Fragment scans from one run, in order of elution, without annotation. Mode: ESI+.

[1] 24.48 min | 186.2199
130.1532 / 1.00
186.2165 / 0.79
117.9771 / 0.23
131.1598 / 0.21
143.9392 / 0.19
96.0705 / 0.14
168.9658 / 0.04

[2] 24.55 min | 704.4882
704.4875 / 1.00
104.1019 / 0.16
124.9930 / 0.11
689.4611 / 0.09
702.5055 / 0.09
184.0666 / 0.08
503.2945 / 0.05
663.4686 / 0.05
688.4625 / 0.05
643.4045 / 0.04
105.0632 / 0.03
133.0814 / 0.03
282.2709 / 0.03
490.1242 / 0.03
687.4539 / 0.03
351.2996 / 0.03
420.2054 / 0.03
685.5567 / 0.03
690.4594 / 0.03
647.4158 / 0.03
577.3448 / 0.02
167.0156 / 0.02
453.4086 / 0.02
645.3588 / 0.02
390.2606 / 0.02
521.3411 / 0.02
701.5161 / 0.02
411.2502 / 0.02

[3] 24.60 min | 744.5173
744.5139 / 1.00
601.5071 / 0.20
602.5275 / 0.09
547.3144 / 0.09
603.5156 / 0.08
742.5007 / 0.08
729.4781 / 0.07
124.9928 / 0.06
98.9772 / 0.03
304.2607 / 0.03
339.2895 / 0.03
692.3359 / 0.03
444.2092 / 0.03
105.0070 / 0.03
291.0084 / 0.03
552.2666 / 0.03
429.3126 / 0.03
544.4688 / 0.03
407.3638 / 0.03
508.3074 / 0.03
617.3433 / 0.02
604.5250 / 0.02
306.2821 / 0.02
361.2090 / 0.02
459.3349 / 0.02
524.3652 / 0.02
447.3276 / 0.02
589.2469 / 0.02

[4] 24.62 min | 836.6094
836.6063 / 1.00
124.9912 / 0.31
185.0661 / 0.18
104.1015 / 0.18
720.2850 / 0.12
284.6985 / 0.10
538.4949 / 0.10
780.5352 / 0.10
514.4385 / 0.10
619.3343 / 0.10
698.5192 / 0.10
95.0796 / 0.09
184.0781 / 0.09
400.0902 / 0.09
429.0786 / 0.09
614.6105 / 0.09
590.5767 / 0.09
254.2067 / 0.08
98.9774 / 0.08
552.3904 / 0.07
778.5882 / 0.07
362.2634 / 0.07
830.8110 / 0.07
389.2606 / 0.06
834.3709 / 0.06
810.4354 / 0.06
407.3134 / 0.05
598.3335 / 0.05

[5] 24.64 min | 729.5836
729.5819 / 1.00
124.9924 / 0.18
184.0802 / 0.11
715.5183 / 0.06
711.5805 / 0.06
420.3102 / 0.05
644.4351 / 0.05
185.0730 / 0.04
279.2199 / 0.04
417.2190 / 0.04
352.4335 / 0.04
386.2031 / 0.03
712.5612 / 0.03
341.3364 / 0.03
309.1937 / 0.03
187.0365 / 0.03
480.3134 / 0.03
669.4236 / 0.03
709.5593 / 0.02
547.3270 / 0.02
634.0031 / 0.02
115.0836 / 0.02
726.8765 / 0.02
591.2504 / 0.02
726.4298 / 0.02
104.1135 / 0.02
285.2974 / 0.02
448.3065 / 0.02

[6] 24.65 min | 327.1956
283.1633 / 1.00
89.0520 / 0.30
133.0791 / 0.24
280.0800 / 0.21
293.1484 / 0.17
262.9683 / 0.14
309.0313 / 0.08
283.0638 / 0.03

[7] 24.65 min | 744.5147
744.5136 / 1.00
601.5079 / 0.10
602.5117 / 0.10
603.5336 / 0.09
95.0785 / 0.05
730.4821 / 0.04
742.5074 / 0.04
725.5477 / 0.04
331.2120 / 0.04
545.6625 / 0.04
604.6257 / 0.03
729.3335 / 0.03
741.4858 / 0.03
107.0955 / 0.03
602.0359 / 0.03
617.9897 / 0.03
338.3129 / 0.03
605.5557 / 0.03
166.0223 / 0.03
421.2198 / 0.03
594.2788 / 0.03
264.2742 / 0.02
98.9761 / 0.02
402.9998 / 0.02
547.3167 / 0.02
273.2108 / 0.02
504.3459 / 0.02
711.4895 / 0.02

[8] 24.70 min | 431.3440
431.3423 / 1.00
294.9189 / 0.09
415.2853 / 0.08
347.2725 / 0.08
109.0589 / 0.08
397.2758 / 0.08
137.0542 / 0.08
385.2903 / 0.05
287.1681 / 0.05
413.3305 / 0.05
403.2821 / 0.05
371.7844 / 0.04
395.7344 / 0.03
411.7328 / 0.03
387.9791 / 0.02

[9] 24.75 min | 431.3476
431.3438 / 1.00
429.3694 / 0.37
414.3600 / 0.21
107.0809 / 0.17
415.2430 / 0.16
109.0712 / 0.15
386.3490 / 0.15
361.1978 / 0.11
317.2412 / 0.11
277.1653 / 0.10
296.9868 / 0.10
115.0519 / 0.09
278.2733 / 0.09
303.2206 / 0.09
311.2956 / 0.09
385.3392 / 0.09
283.1626 / 0.08
413.3534 / 0.08
367.1194 / 0.06
403.3801 / 0.05
213.0235 / 0.05
428.9578 / 0.05
403.0684 / 0.04
307.9434 / 0.04
359.2614 / 0.04
204.8965 / 0.03
301.3134 / 0.03
310.9740 / 0.03

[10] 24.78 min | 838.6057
284.6953 / 1.00
285.1945 / 0.65
528.3495 / 0.48
707.4374 / 0.41
765.5139 / 0.41
806.5463 / 0.37
124.9965 / 0.33
342.7284 / 0.33
702.4529 / 0.33
510.3735 / 0.32
290.7133 / 0.32
529.3651 / 0.31
715.5306 / 0.31
539.5790 / 0.30
591.3953 / 0.30
684.5320 / 0.30
762.5499 / 0.30
116.0752 / 0.30
359.2653 / 0.29
395.2423 / 0.29
436.3717 / 0.29
511.3438 / 0.28
569.3802 / 0.28
604.4565 / 0.28
649.4041 / 0.27
115.0788 / 0.26
772.5298 / 0.26
447.3291 / 0.26

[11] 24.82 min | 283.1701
257.0859 / 1.00
98.9915 / 0.91
91.0527 / 0.50
110.0823 / 0.49
96.0714 / 0.48
281.0938 / 0.48
177.1184 / 0.43
133.0740 / 0.41
229.7542 / 0.36
254.7566 / 0.32
120.9793 / 0.11

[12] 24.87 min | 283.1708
133.0882 / 1.00
114.0316 / 0.84
63.1399 / 0.20

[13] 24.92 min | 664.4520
664.4455 / 1.00
124.9922 / 0.10
184.0790 / 0.05
662.4439 / 0.04
285.1927 / 0.04
661.4998 / 0.04
109.0920 / 0.03
98.9744 / 0.03
649.4191 / 0.03
386.1668 / 0.03
647.4383 / 0.03
650.4117 / 0.03
662.6353 / 0.03
298.7185 / 0.03
527.4177 / 0.03
337.2417 / 0.02
540.4890 / 0.02
400.2767 / 0.02
537.3401 / 0.02
376.1882 / 0.02
471.3381 / 0.02
490.3165 / 0.02
150.1371 / 0.02
413.3885 / 0.02
508.2854 / 0.02
86.0894 / 0.02
356.3754 / 0.02
648.6365 / 0.02

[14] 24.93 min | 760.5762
760.5773 / 1.00
744.5118 / 0.22
758.5657 / 0.13
743.5082 / 0.12
184.0741 / 0.06
697.4673 / 0.06
742.4976 / 0.05
378.2741 / 0.04
715.4830 / 0.04
428.1218 / 0.04
664.4512 / 0.04
596.4523 / 0.03
411.2769 / 0.03
104.1100 / 0.03
427.2943 / 0.03
714.5612 / 0.03
556.5284 / 0.03
605.4409 / 0.03
700.4642 / 0.03
711.9461 / 0.03
320.2273 / 0.03
431.0662 / 0.03
124.9939 / 0.03
123.1128 / 0.03
547.3456 / 0.03
575.3812 / 0.03
495.3274 / 0.02
757.5087 / 0.02

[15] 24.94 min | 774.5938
774.5833 / 1.00
283.9842 / 0.08
390.2632 / 0.08
380.7560 / 0.08
415.7349 / 0.07
650.9717 / 0.06
359.0579 / 0.06
291.9812 / 0.06
759.0142 / 0.06
385.2601 / 0.06
761.5333 / 0.06
395.2971 / 0.05
184.0866 / 0.05
185.0833 / 0.05
636.5217 / 0.05
492.3224 / 0.05
413.2893 / 0.05
505.2774 / 0.05
373.2638 / 0.05
446.1351 / 0.05
387.3939 / 0.04
389.3247 / 0.04
618.5502 / 0.04
524.2200 / 0.04
391.2665 / 0.04
731.1487 / 0.04
728.4529 / 0.04
732.6464 / 0.04

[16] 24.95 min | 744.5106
744.5171 / 1.00
601.5190 / 0.50
602.5148 / 0.32
742.4948 / 0.13
184.0728 / 0.06
547.3248 / 0.05
729.5278 / 0.05
282.2814 / 0.04
604.5054 / 0.03
465.3369 / 0.03
548.3237 / 0.03
441.2436 / 0.03
312.1841 / 0.03
682.5388 / 0.03
484.2169 / 0.03
455.2203 / 0.02
521.4867 / 0.02
607.9678 / 0.02
738.6798 / 0.02
342.1390 / 0.02
622.3864 / 0.02
731.4539 / 0.02
520.6923 / 0.02
625.3797 / 0.02
339.3446 / 0.02
480.4026 / 0.02
504.3145 / 0.02
601.7178 / 0.02

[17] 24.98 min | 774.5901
774.5981 / 1.00
124.9944 / 0.09
591.3419 / 0.07
734.4495 / 0.05
372.0845 / 0.05
291.2030 / 0.04
115.0633 / 0.04
387.3136 / 0.04
636.5403 / 0.04
757.8058 / 0.04
415.2438 / 0.04
743.4930 / 0.04
658.4689 / 0.04
703.5120 / 0.04
107.0787 / 0.03
763.6110 / 0.03
474.4435 / 0.03
184.1400 / 0.03
713.5129 / 0.03
772.5630 / 0.03
618.9797 / 0.03
718.4596 / 0.03
714.4932 / 0.03
705.3475 / 0.02
388.3322 / 0.02
711.6079 / 0.02
717.3208 / 0.02
728.6024 / 0.02

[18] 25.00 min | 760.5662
760.5773 / 1.00
743.5092 / 0.22
184.0684 / 0.15
744.5243 / 0.13
758.5986 / 0.08
745.5137 / 0.06
728.4618 / 0.05
318.0976 / 0.05
726.5587 / 0.04
111.1121 / 0.04
621.4262 / 0.04
745.7662 / 0.04
742.6108 / 0.04
598.4936 / 0.04
506.2880 / 0.04
702.4985 / 0.04
117.1242 / 0.04
542.3470 / 0.04
265.2382 / 0.04
273.2076 / 0.03
758.1974 / 0.03
547.3100 / 0.03
591.3666 / 0.03
604.3947 / 0.03
109.0944 / 0.03
369.9441 / 0.03
124.9942 / 0.03
697.4767 / 0.03

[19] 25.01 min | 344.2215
327.2019 / 1.00
328.2014 / 0.25
133.0763 / 0.23
283.1575 / 0.09
131.0668 / 0.06
309.1939 / 0.05
125.0492 / 0.05
158.9621 / 0.04
326.7124 / 0.03

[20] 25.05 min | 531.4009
104.9938 / 1.00
345.2142 / 0.68
389.2673 / 0.55
390.2563 / 0.40
269.2318 / 0.18
408.3539 / 0.17
346.2099 / 0.14
369.3650 / 0.14
453.3851 / 0.13
371.1355 / 0.13
417.3184 / 0.13
105.0798 / 0.13
131.0788 / 0.13
291.2024 / 0.12
280.0952 / 0.12
101.0676 / 0.11
117.0634 / 0.11
516.3603 / 0.11
273.1652 / 0.09
513.3224 / 0.09
111.1167 / 0.09
390.3775 / 0.09
391.2744 / 0.09
432.3114 / 0.09
291.2767 / 0.09
431.3329 / 0.09
174.1572 / 0.08
274.1670 / 0.08

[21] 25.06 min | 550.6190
550.6196 / 1.00
298.3398 / 0.10
299.3461 / 0.06
313.1691 / 0.04
548.3111 / 0.04
124.9971 / 0.03
296.3089 / 0.02
409.3971 / 0.02
463.2149 / 0.02
509.2103 / 0.02
283.1609 / 0.02
350.8388 / 0.02
498.3752 / 0.02
305.2109 / 0.02
100.1123 / 0.02
352.3216 / 0.02
380.4057 / 0.02
507.2104 / 0.02
102.0568 / 0.02
371.3401 / 0.01
98.9775 / 0.01
287.2473 / 0.01
451.3483 / 0.01
303.8801 / 0.01
385.1382 / 0.01
485.9054 / 0.01
536.2269 / 0.01
536.4542 / 0.01

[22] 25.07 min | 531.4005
389.2530 / 1.00
345.1996 / 0.74
104.9924 / 0.55
346.1991 / 0.44
391.2687 / 0.29
101.0644 / 0.27
269.2148 / 0.25
531.3929 / 0.25
432.3564 / 0.22
291.1798 / 0.19
390.2550 / 0.18
529.3647 / 0.18
347.1935 / 0.17
363.2033 / 0.17
367.3455 / 0.17
445.4449 / 0.17
273.1897 / 0.15
293.2714 / 0.15
111.1073 / 0.14
431.3720 / 0.14
514.4240 / 0.11
93.0656 / 0.11
130.1436 / 0.11
269.2965 / 0.10
274.1742 / 0.10
230.9830 / 0.08
364.2006 / 0.08
523.5862 / 0.08

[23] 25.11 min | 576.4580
531.4069 / 1.00
345.2023 / 0.40
104.9949 / 0.28
532.4064 / 0.22
291.2050 / 0.15
273.1813 / 0.14
533.4127 / 0.10
111.1071 / 0.08
347.2010 / 0.06
346.2119 / 0.05
292.1909 / 0.05
133.0779 / 0.04
106.9908 / 0.04
120.9562 / 0.03
454.3460 / 0.03
97.0994 / 0.03
106.0000 / 0.03
446.8687 / 0.03
492.8813 / 0.03
513.4182 / 0.03

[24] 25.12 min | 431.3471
431.3507 / 1.00
429.3663 / 0.65
403.3440 / 0.27
303.2320 / 0.20
317.2324 / 0.20
139.0677 / 0.19
107.0762 / 0.17
311.2845 / 0.17
413.3668 / 0.16
167.0867 / 0.14
319.2156 / 0.14
429.2203 / 0.13
403.2343 / 0.12
93.0718 / 0.11
108.0538 / 0.10
115.0805 / 0.10
95.0837 / 0.10
133.0567 / 0.09
415.2736 / 0.09
163.1103 / 0.09
292.3318 / 0.09
347.2273 / 0.09
180.0594 / 0.09
331.2719 / 0.09
182.0821 / 0.08
359.2924 / 0.08
401.3283 / 0.08
387.3797 / 0.07

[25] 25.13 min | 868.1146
649.4033 / 1.00
360.1990 / 0.95
417.2547 / 0.86
287.1758 / 0.78
366.2571 / 0.78
352.2656 / 0.75
686.4662 / 0.73
97.0605 / 0.71
765.4936 / 0.71
534.3019 / 0.69
475.3285 / 0.68
353.2168 / 0.66
424.3633 / 0.66
592.3657 / 0.66
357.1681 / 0.63
115.0693 / 0.59
316.6947 / 0.59
545.3652 / 0.58
371.1972 / 0.56
493.3224 / 0.56
591.3658 / 0.56
342.7538 / 0.51
359.2042 / 0.51
571.3574 / 0.51
532.3086 / 0.49
333.2747 / 0.47
503.3696 / 0.47
812.5841 / 0.47

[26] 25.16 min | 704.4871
704.4802 / 1.00
702.5226 / 0.19
503.3066 / 0.08
690.4722 / 0.07
439.2007 / 0.06
689.4531 / 0.05
291.2233 / 0.05
184.0817 / 0.05
504.2915 / 0.05
685.5026 / 0.05
686.4989 / 0.04
124.9969 / 0.04
97.0579 / 0.04
546.5431 / 0.04
572.4561 / 0.04
377.1871 / 0.04
262.1738 / 0.03
641.4783 / 0.03
688.4822 / 0.03
86.0901 / 0.03
115.0671 / 0.03
554.4430 / 0.03
354.1918 / 0.03
577.6787 / 0.03
126.9992 / 0.03
329.1855 / 0.03
563.4330 / 0.03
281.2205 / 0.03

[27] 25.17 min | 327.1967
283.1817 / 1.00
177.1084 / 0.36
284.1758 / 0.25
189.0287 / 0.16
291.1293 / 0.16
276.2255 / 0.12
278.7406 / 0.10
177.2108 / 0.08
283.6857 / 0.08
271.2286 / 0.07
100.0750 / 0.05

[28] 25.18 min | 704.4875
503.3030 / 1.00
702.5173 / 0.87
701.5534 / 0.69
124.9975 / 0.47
184.0710 / 0.38
519.3672 / 0.33
663.4190 / 0.33
256.2544 / 0.31
327.1703 / 0.31
263.1423 / 0.27
626.4856 / 0.27
602.3664 / 0.26
341.9954 / 0.26
531.5621 / 0.25
540.5239 / 0.25
567.5097 / 0.24
450.4120 / 0.24
649.4002 / 0.24
294.2308 / 0.23
422.2965 / 0.23
547.3371 / 0.22
662.4605 / 0.22
685.4675 / 0.22
607.3754 / 0.21
422.8680 / 0.20
645.6131 / 0.20
264.2674 / 0.20
494.3292 / 0.20

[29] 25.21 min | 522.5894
270.3012 / 1.00
298.3341 / 0.73
327.2028 / 0.48
283.1676 / 0.38
495.8247 / 0.35
299.2237 / 0.31
271.3203 / 0.28
299.3486 / 0.27
285.0772 / 0.26
445.2811 / 0.26
287.2220 / 0.25
268.9381 / 0.24
310.2648 / 0.24
477.3214 / 0.23
133.0798 / 0.22
359.8571 / 0.21
472.1979 / 0.20
359.1616 / 0.18
484.0890 / 0.17
520.2495 / 0.17
387.1304 / 0.16
269.1316 / 0.15
508.3917 / 0.15
477.8406 / 0.15
507.4234 / 0.15
478.3602 / 0.14
496.8300 / 0.14
408.8416 / 0.13

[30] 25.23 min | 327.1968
283.1733 / 1.00
325.2853 / 0.51
284.1645 / 0.42
133.0808 / 0.35
100.1036 / 0.15
293.1121 / 0.13
268.0247 / 0.12
137.0859 / 0.07
292.1197 / 0.07
283.9970 / 0.06
281.2285 / 0.05
285.2244 / 0.05

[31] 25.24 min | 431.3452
429.3611 / 1.00
109.0575 / 0.45
345.2697 / 0.28
395.3127 / 0.24
317.2432 / 0.23
413.3547 / 0.23
113.8477 / 0.21
277.2066 / 0.20
121.0651 / 0.20
291.1787 / 0.18
333.2365 / 0.18
119.0985 / 0.18
280.1534 / 0.18
371.2299 / 0.18
133.0743 / 0.17
415.2463 / 0.17
311.2403 / 0.16
417.2482 / 0.15
373.3189 / 0.15
384.0474 / 0.15
375.3197 / 0.14
137.0892 / 0.13
302.1655 / 0.09
410.0195 / 0.09
105.0684 / 0.06
110.1220 / 0.06
108.9776 / 0.06
143.9084 / 0.06

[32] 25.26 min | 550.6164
550.6234 / 1.00
298.3398 / 0.21
299.3421 / 0.06
509.2142 / 0.04
352.2972 / 0.03
548.5984 / 0.03
357.1290 / 0.03
184.0607 / 0.03
127.0705 / 0.02
120.9601 / 0.02
535.4609 / 0.02
473.3331 / 0.02
385.3719 / 0.02
411.2549 / 0.02
510.2286 / 0.02
531.3929 / 0.02
542.4218 / 0.02
548.2831 / 0.02
284.2704 / 0.02
389.0273 / 0.02
419.2421 / 0.02
483.3268 / 0.02
491.2881 / 0.02
387.3602 / 0.02
286.0970 / 0.02
353.1941 / 0.02
365.2569 / 0.02
413.3105 / 0.02

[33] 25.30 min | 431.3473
429.3657 / 1.00
327.1922 / 0.14
137.0870 / 0.12
276.1939 / 0.11
135.0736 / 0.10
401.3338 / 0.09
413.3458 / 0.09
333.2584 / 0.07
89.0547 / 0.06
233.1847 / 0.06
331.2525 / 0.06
105.0537 / 0.05
412.3588 / 0.05
371.2098 / 0.05
360.2975 / 0.05
317.2301 / 0.05
395.3279 / 0.05
411.3483 / 0.05
96.0793 / 0.05
113.0723 / 0.05
265.1556 / 0.05
384.3674 / 0.05
403.3528 / 0.04
383.3618 / 0.04
415.2892 / 0.04
402.3366 / 0.04
121.1074 / 0.04
277.1724 / 0.04

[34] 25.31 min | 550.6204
550.6197 / 1.00
298.3390 / 0.18
413.2811 / 0.06
313.1663 / 0.05
124.9948 / 0.04
299.3563 / 0.04
534.5574 / 0.04
411.2393 / 0.03
535.5112 / 0.03
93.0707 / 0.02
513.3889 / 0.02
225.1231 / 0.02
388.0707 / 0.02
271.2270 / 0.02
509.2290 / 0.02
481.2755 / 0.02
284.2968 / 0.02
548.3373 / 0.02
495.3495 / 0.02
425.8804 / 0.02
282.2765 / 0.01
547.9358 / 0.01
451.3499 / 0.01
74.0804 / 0.01
510.2247 / 0.01
396.2753 / 0.01
432.7742 / 0.01
548.2147 / 0.01

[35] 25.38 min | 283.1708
133.0810 / 1.00
119.0732 / 0.24
134.0873 / 0.24
157.9547 / 0.20
165.0530 / 0.20
89.0488 / 0.16
257.0792 / 0.16
247.9434 / 0.13
177.8474 / 0.12
283.1682 / 0.08
176.2234 / 0.05

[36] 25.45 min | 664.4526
664.4503 / 1.00
453.2933 / 0.07
661.4830 / 0.07
359.1955 / 0.07
99.0757 / 0.05
395.2361 / 0.05
662.4302 / 0.04
349.2467 / 0.04
125.0046 / 0.04
449.3418 / 0.04
95.0767 / 0.04
488.3252 / 0.04
327.0671 / 0.04
494.3011 / 0.04
495.3450 / 0.04
184.0731 / 0.03
173.0552 / 0.03
493.3308 / 0.03
537.3116 / 0.03
642.4332 / 0.03
297.6967 / 0.03
435.2656 / 0.03
521.3712 / 0.03
607.3793 / 0.03
104.0975 / 0.03
339.2809 / 0.03
370.3015 / 0.03
357.2240 / 0.03

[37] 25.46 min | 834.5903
834.5994 / 1.00
389.2441 / 0.41
776.5465 / 0.39
644.4633 / 0.38
487.8489 / 0.36
534.4026 / 0.33
760.5300 / 0.33
117.0896 / 0.32
818.6035 / 0.31
470.3269 / 0.31
308.2405 / 0.29
775.5062 / 0.28
87.0368 / 0.27
645.4947 / 0.27
819.5505 / 0.27
381.2655 / 0.26
493.3353 / 0.24
83.9265 / 0.23
284.7104 / 0.23
563.9347 / 0.23
680.9563 / 0.23
313.7143 / 0.22
299.7330 / 0.22
95.0985 / 0.21
372.2656 / 0.21
436.2802 / 0.21
488.2592 / 0.21
505.3444 / 0.20

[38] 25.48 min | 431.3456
431.3461 / 1.00
137.0539 / 0.07
415.2246 / 0.07
305.1980 / 0.06
109.0639 / 0.06
151.0734 / 0.05
361.2512 / 0.05
142.0604 / 0.05
277.1814 / 0.04
319.2431 / 0.04
123.0801 / 0.04
175.0667 / 0.04
167.0681 / 0.04
327.2065 / 0.04
387.3139 / 0.04
386.3061 / 0.04
387.0872 / 0.04
285.0772 / 0.04
292.1838 / 0.04
165.0519 / 0.03
291.1848 / 0.03
385.3253 / 0.03
371.2964 / 0.03
404.3645 / 0.03
389.3045 / 0.03
429.3865 / 0.03
103.0415 / 0.03
413.3397 / 0.03

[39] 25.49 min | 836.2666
702.5012 / 1.00
395.2437 / 0.86
678.1857 / 0.83
760.5154 / 0.80
276.1774 / 0.68
642.4134 / 0.66
615.3979 / 0.58
644.4220 / 0.57
586.4135 / 0.56
351.7421 / 0.55
417.2238 / 0.55
469.3390 / 0.54
447.2678 / 0.53
314.7434 / 0.52
477.8164 / 0.52
526.3488 / 0.48
99.0706 / 0.47
529.3848 / 0.45
570.3992 / 0.45
359.2180 / 0.44
707.4871 / 0.44
621.4274 / 0.43
302.7005 / 0.42
569.3859 / 0.42
821.5871 / 0.42
117.0920 / 0.40
372.7627 / 0.40
380.7635 / 0.40

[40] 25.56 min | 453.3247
453.3209 / 1.00
166.9059 / 0.16
435.3220 / 0.14
283.1669 / 0.13
285.0685 / 0.13
437.3500 / 0.12
371.1656 / 0.09
450.5424 / 0.08
295.0986 / 0.08
284.8517 / 0.05
353.4116 / 0.04
379.0099 / 0.04

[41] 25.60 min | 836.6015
475.2833 / 1.00
511.3318 / 0.90
702.4754 / 0.87
766.4462 / 0.82
285.2074 / 0.79
458.3048 / 0.76
377.3053 / 0.73
708.4225 / 0.73
432.2847 / 0.69
496.9224 / 0.69
555.8939 / 0.66
650.3970 / 0.66
679.4116 / 0.66
816.5257 / 0.66
528.3553 / 0.65
427.1758 / 0.63
638.4778 / 0.63
417.2337 / 0.60
471.3148 / 0.60
493.3328 / 0.60
117.0798 / 0.58
341.1865 / 0.58
765.4816 / 0.55
641.4495 / 0.53
291.2161 / 0.52
626.4718 / 0.52
644.3901 / 0.52
645.4682 / 0.52

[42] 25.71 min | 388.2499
371.2149 / 1.00
372.2369 / 0.41
327.1879 / 0.22
264.9702 / 0.16
328.2069 / 0.14
178.1086 / 0.14
254.1471 / 0.11
285.1568 / 0.10
307.1878 / 0.10
306.1753 / 0.09
380.6573 / 0.07
325.4038 / 0.06
382.6908 / 0.06
366.9885 / 0.05
372.4062 / 0.05
265.1000 / 0.04

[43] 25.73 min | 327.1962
283.1759 / 1.00
280.0901 / 0.27
308.0579 / 0.27
283.9590 / 0.26
246.1715 / 0.24
133.0743 / 0.23
119.0644 / 0.23
310.9812 / 0.22
291.1055 / 0.22
138.0034 / 0.20
282.2733 / 0.19
107.0816 / 0.18
284.2124 / 0.10
222.8320 / 0.09
283.0258 / 0.07
292.7843 / 0.07
280.2484 / 0.05
292.1461 / 0.04

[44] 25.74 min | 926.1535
475.2709 / 1.00
707.4551 / 0.75
533.3327 / 0.73
417.2371 / 0.56
591.3687 / 0.55
765.5226 / 0.54
314.2164 / 0.48
316.1910 / 0.46
87.0331 / 0.42
418.2486 / 0.42
120.0971 / 0.41
506.9603 / 0.39
894.5328 / 0.39
345.2284 / 0.38
389.2514 / 0.38
881.5789 / 0.35
467.3559 / 0.34
647.3850 / 0.34
763.5407 / 0.34
767.7869 / 0.33
359.1947 / 0.30
651.4585 / 0.30
589.3875 / 0.28
644.5201 / 0.28
574.3400 / 0.27
592.3997 / 0.26
823.5507 / 0.26
359.8412 / 0.25

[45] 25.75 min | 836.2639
115.0844 / 1.00
591.3434 / 0.64
290.7298 / 0.50
563.3449 / 0.47
117.0813 / 0.46
710.6755 / 0.44
447.3287 / 0.43
528.8719 / 0.42
554.8940 / 0.41
287.7057 / 0.40
395.2707 / 0.39
714.5655 / 0.36
432.2639 / 0.35
438.8045 / 0.35
586.3947 / 0.35
337.2101 / 0.34
338.2148 / 0.34
357.1209 / 0.34
371.1760 / 0.33
290.1814 / 0.33
469.3043 / 0.33
506.4268 / 0.33
508.3668 / 0.33
585.3707 / 0.33
824.5175 / 0.33
99.0816 / 0.32
702.4686 / 0.32
760.5521 / 0.32

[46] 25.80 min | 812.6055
812.6030 / 1.00
124.9985 / 0.23
104.1012 / 0.18
98.9916 / 0.16
184.0735 / 0.15
467.2546 / 0.14
425.2987 / 0.13
452.4480 / 0.10
547.3210 / 0.10
677.4486 / 0.09
718.5500 / 0.09
688.5220 / 0.09
765.5988 / 0.09
473.2473 / 0.09
541.3180 / 0.09
796.6034 / 0.08
511.3810 / 0.08
797.5340 / 0.08
522.7834 / 0.07
709.8864 / 0.07
810.6251 / 0.06
717.2788 / 0.05
290.2510 / 0.04
717.5331 / 0.03
705.1227 / 0.02

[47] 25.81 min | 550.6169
550.6214 / 1.00
306.1171 / 0.05
298.3499 / 0.04
535.4265 / 0.03
536.4399 / 0.03
95.0795 / 0.03
299.3468 / 0.03
337.2628 / 0.03
314.7360 / 0.02
335.1212 / 0.02
418.2279 / 0.02
449.8006 / 0.02
345.2273 / 0.02
296.2776 / 0.02
341.3452 / 0.02
391.3089 / 0.02
385.3887 / 0.02
489.4263 / 0.02
432.3847 / 0.02
485.4055 / 0.02
321.2497 / 0.02
506.3100 / 0.01
387.1591 / 0.01
491.2113 / 0.01
405.2314 / 0.01
548.6068 / 0.01
481.3971 / 0.01
351.6965 / 0.01

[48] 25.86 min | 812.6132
812.6182 / 1.00
184.0615 / 0.21
104.1219 / 0.19
124.0805 / 0.18
766.4896 / 0.13
252.0458 / 0.07
117.0723 / 0.05

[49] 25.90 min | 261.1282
261.1296 / 1.00
139.5608 / 0.12
48.5357 / 0.11
196.5473 / 0.07
256.8229 / 0.07

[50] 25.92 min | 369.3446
369.3429 / 1.00
105.0662 / 0.34
109.0930 / 0.10
273.2380 / 0.08
287.2836 / 0.08
95.0848 / 0.07
119.0865 / 0.06
107.0833 / 0.06
91.0473 / 0.05
136.1189 / 0.04
274.2524 / 0.04
161.1429 / 0.04
93.0708 / 0.04
367.3309 / 0.03
259.2387 / 0.03
123.1437 / 0.03
135.1081 / 0.03
131.9424 / 0.02
314.2760 / 0.02
115.0446 / 0.02
106.0641 / 0.02
111.1104 / 0.02
289.0760 / 0.02
313.3247 / 0.02
95.8556 / 0.01
288.2575 / 0.01
367.7832 / 0.01

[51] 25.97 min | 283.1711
91.0260 / 1.00
134.0870 / 0.80
118.0571 / 0.58

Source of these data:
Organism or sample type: Homo sapiens
MS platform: micrOTOF-Q II
Study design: Hospitalized patients with moderate or severe COVID-19 were enrolled in a randomized trial of chloroquine plus placebo versus chloroquine plus colchicine. Blood samples were profiled by LC-MS metabolomics to describe the clinical profile and systemic inflammation.
Method: reverse phase C18, ESI positive, micrOTOF-Q II
Extract: acetonitrile-methanol (1:1)
Clinical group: COVID-19 (SARS-CoV-2), hospitalized
Material: blood
Project: Randomized clinical trial for the treatment of moderate to severe cases of the disease caused by the new coronavirus-2019 with chloroquine and placebo versus chloroquine and colchicine
Repository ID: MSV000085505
